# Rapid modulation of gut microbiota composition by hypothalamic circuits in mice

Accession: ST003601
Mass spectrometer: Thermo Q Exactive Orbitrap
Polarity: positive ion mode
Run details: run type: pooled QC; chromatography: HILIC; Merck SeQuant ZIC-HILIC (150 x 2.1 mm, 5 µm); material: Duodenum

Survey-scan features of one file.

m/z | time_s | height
175.9541 | 1308 | 7.6e4
111.0893 | 1308 | 5.6e4
72.0809 | 1311 | 1.0e6
137.0458 | 1311 | 5.7e5
115.0695 | 1311 | 5.0e5
76.0393 | 1311 | 4.9e5
141.1134 | 1311 | 4.9e5
83.0628 | 1311 | 2.4e5
61.0399 | 1311 | 2.4e5
168.1229 | 1311 | 2.1e5
136.0617 | 1311 | 1.8e5
80.9479 | 1311 | 1.2e5
134.0633 | 1311 | 9.9e4
178.1226 | 1311 | 6.0e4
82.0526 | 1311 | 4.8e4
142.9385 | 1311 | 4.5e4
81.0648 | 1311 | 3.4e4
137.0709 | 1314 | 3.7e4
202.1436 | 1314 | 3.1e4
230.9147 | 1320 | 3.7e4
96.0573 | 1320 | 3.2e4
60.0447 | 1324 | 1.7e5
83.0397 | 1324 | 1.2e5
81.0425 | 1327 | 8.0e4
114.0628 | 1340 | 6.5e4
115.0695 | 1343 | 4.0e5
61.0399 | 1343 | 2.0e5
116.0705 | 1346 | 8.2e5
62.0603 | 1346 | 1.7e5
174.1348 | 1346 | 6.2e4
79.9897 | 1349 | 5.0e5
141.1134 | 1349 | 4.8e5
60.0446 | 1349 | 1.6e5
154.9901 | 1349 | 7.7e4
155.9738 | 1349 | 4.2e4
139.9146 | 1353 | 3.0e4
224.1854 | 1356 | 4.2e4
328.9147 | 1359 | 2.9e4
82.0481 | 1362 | 5.5e5
60.0810 | 1362 | 2.1e5
136.0617 | 1362 | 1.6e5
132.9872 | 1362 | 5.1e4
197.0007 | 1366 | 5.0e5
115.0695 | 1366 | 4.3e5
61.0399 | 1366 | 2.4e5
66.0340 | 1366 | 1.9e5
226.9360 | 1366 | 5.7e4
215.9793 | 1366 | 3.7e4
195.0055 | 1375 | 4.1e4
96.0573 | 1375 | 3.8e4
198.0042 | 1375 | 3.7e4
79.9897 | 1378 | 5.3e5
137.0457 | 1378 | 4.9e5
141.1134 | 1378 | 4.5e5
60.0810 | 1378 | 2.2e5
209.9459 | 1378 | 2.1e5
102.0913 | 1378 | 2.0e5
123.0854 | 1378 | 1.9e5
76.0757 | 1378 | 1.5e5
134.0633 | 1378 | 1.0e5
201.9908 | 1378 | 9.3e4
240.9435 | 1378 | 5.0e4
182.1386 | 1378 | 3.6e4
168.1018 | 1378 | 2.9e4
84.0574 | 1382 | 3.8e5
94.0525 | 1382 | 3.4e5
60.0446 | 1382 | 1.7e5
136.0617 | 1382 | 1.5e5
110.0600 | 1382 | 1.2e5
223.9615 | 1382 | 4.7e4
61.0399 | 1385 | 2.1e5
167.9224 | 1385 | 3.3e4
88.0757 | 1395 | 1.1e6
123.9407 | 1395 | 2.6e5
83.0803 | 1395 | 1.2e5
165.9254 | 1395 | 1.1e5
277.9216 | 1395 | 7.0e4
250.9027 | 1395 | 5.0e4
134.9664 | 1395 | 3.3e4
181.8992 | 1395 | 2.8e4
243.9413 | 1395 | 2.8e4
79.9897 | 1398 | 5.0e5
76.0393 | 1398 | 4.2e5
148.9933 | 1398 | 4.1e5
227.9254 | 1398 | 4.1e4
293.8954 | 1398 | 3.5e4
137.0458 | 1401 | 4.3e5
192.9444 | 1401 | 2.2e5
208.9182 | 1401 | 8.7e4
121.9744 | 1401 | 5.3e4
108.0574 | 1401 | 4.1e4
72.0809 | 1404 | 1.5e5
286.6914 | 1404 | 2.9e4
76.0393 | 1407 | 4.9e5
174.9566 | 1417 | 5.9e4
96.0573 | 1417 | 3.4e4
199.0011 | 1420 | 6.5e5
186.9809 | 1420 | 5.9e5
201.9756 | 1420 | 3.2e5
150.0583 | 1420 | 2.6e5
141.9833 | 1420 | 2.1e5
183.0098 | 1420 | 9.4e4
227.0152 | 1420 | 4.2e4
269.9628 | 1420 | 2.9e4
131.5334 | 1423 | 6.6e4
243.0020 | 1427 | 1.7e5
203.9710 | 1427 | 1.1e5
111.0202 | 1427 | 7.2e4
330.9152 | 1427 | 4.3e4
332.9163 | 1427 | 3.9e4
238.9069 | 1427 | 3.4e4
132.5311 | 1427 | 3.1e4
118.0862 | 1430 | 8.8e5
226.0119 | 1430 | 5.9e5
139.9878 | 1430 | 5.1e5
137.0457 | 1430 | 4.7e5
115.0695 | 1430 | 4.1e5
84.0574 | 1430 | 3.7e5
181.0143 | 1430 | 2.5e5
200.9965 | 1430 | 2.4e5
228.0073 | 1430 | 2.3e5
60.0810 | 1430 | 2.1e5
62.0603 | 1430 | 1.5e5
136.0617 | 1430 | 1.4e5
83.0810 | 1430 | 1.3e5
215.9835 | 1430 | 1.0e5
211.9463 | 1430 | 9.1e4
244.9975 | 1430 | 7.8e4
182.0221 | 1430 | 7.7e4
140.9956 | 1430 | 5.5e4
213.9416 | 1430 | 4.6e4
108.0574 | 1430 | 4.1e4
202.9942 | 1430 | 3.9e4
334.9112 | 1430 | 3.9e4
252.9725 | 1430 | 3.8e4
96.0571 | 1430 | 3.8e4
141.1133 | 1433 | 4.6e5
61.0287 | 1433 | 1.2e5
217.9792 | 1433 | 6.3e4
143.9584 | 1433 | 5.5e4
75.0917 | 1433 | 4.1e4
225.9618 | 1433 | 3.9e4
195.0054 | 1433 | 3.3e4
83.0803 | 1452 | 1.4e5
81.0647 | 1452 | 3.8e4
88.0757 | 1456 | 1.2e6
79.9897 | 1456 | 5.3e5
137.0457 | 1456 | 5.3e5
76.0393 | 1456 | 4.5e5
69.0448 | 1456 | 2.1e5
134.0633 | 1456 | 1.0e5
108.0574 | 1456 | 4.5e4
96.0573 | 1456 | 3.4e4
240.0961 | 1456 | 2.9e4
116.0706 | 1459 | 9.7e5
118.0862 | 1459 | 9.5e5
82.0481 | 1459 | 6.5e5
141.1134 | 1459 | 4.6e5
84.0574 | 1459 | 3.6e5
150.0583 | 1459 | 2.9e5
60.0810 | 1459 | 2.2e5
60.0447 | 1459 | 1.8e5
61.0287 | 1459 | 1.4e5
136.0617 | 1459 | 1.4e5
76.0757 | 1459 | 1.4e5
165.1121 | 1459 | 3.3e4
95.0571 | 1459 | 3.1e4
142.9385 | 1459 | 3.0e4
188.1280 | 1459 | 3.0e4
115.0695 | 1465 | 4.0e5
82.0526 | 1465 | 4.9e4
88.0757 | 1468 | 1.2e6
79.9898 | 1468 | 5.2e5
195.9934 | 1468 | 4.5e4
62.0603 | 1472 | 1.6e5
83.0397 | 1475 | 1.2e5
84.0442 | 1475 | 3.5e4
114.0703 | 1478 | 5.6e4
136.0617 | 1481 | 1.5e5
83.0804 | 1481 | 1.4e5
81.0259 | 1485 | 2.8e4
74.0601 | 1488 | 5.6e5
61.0399 | 1488 | 1.9e5
225.2072 | 1488 | 1.1e5
83.0577 | 1491 | 3.7e5
69.0448 | 1494 | 1.8e5
88.0756 | 1501 | 1.0e6
118.0862 | 1504 | 8.5e5
108.0573 | 1504 | 3.6e4
76.0393 | 1507 | 4.3e5
82.0526 | 1507 | 5.5e4
137.0457 | 1510 | 4.9e5
141.1134 | 1510 | 3.8e5
84.0574 | 1510 | 3.7e5
123.9407 | 1510 | 3.0e5
60.0447 | 1510 | 2.1e5
136.0617 | 1510 | 1.7e5
75.0998 | 1510 | 1.5e5
76.0758 | 1510 | 1.2e5
227.9254 | 1510 | 4.3e4
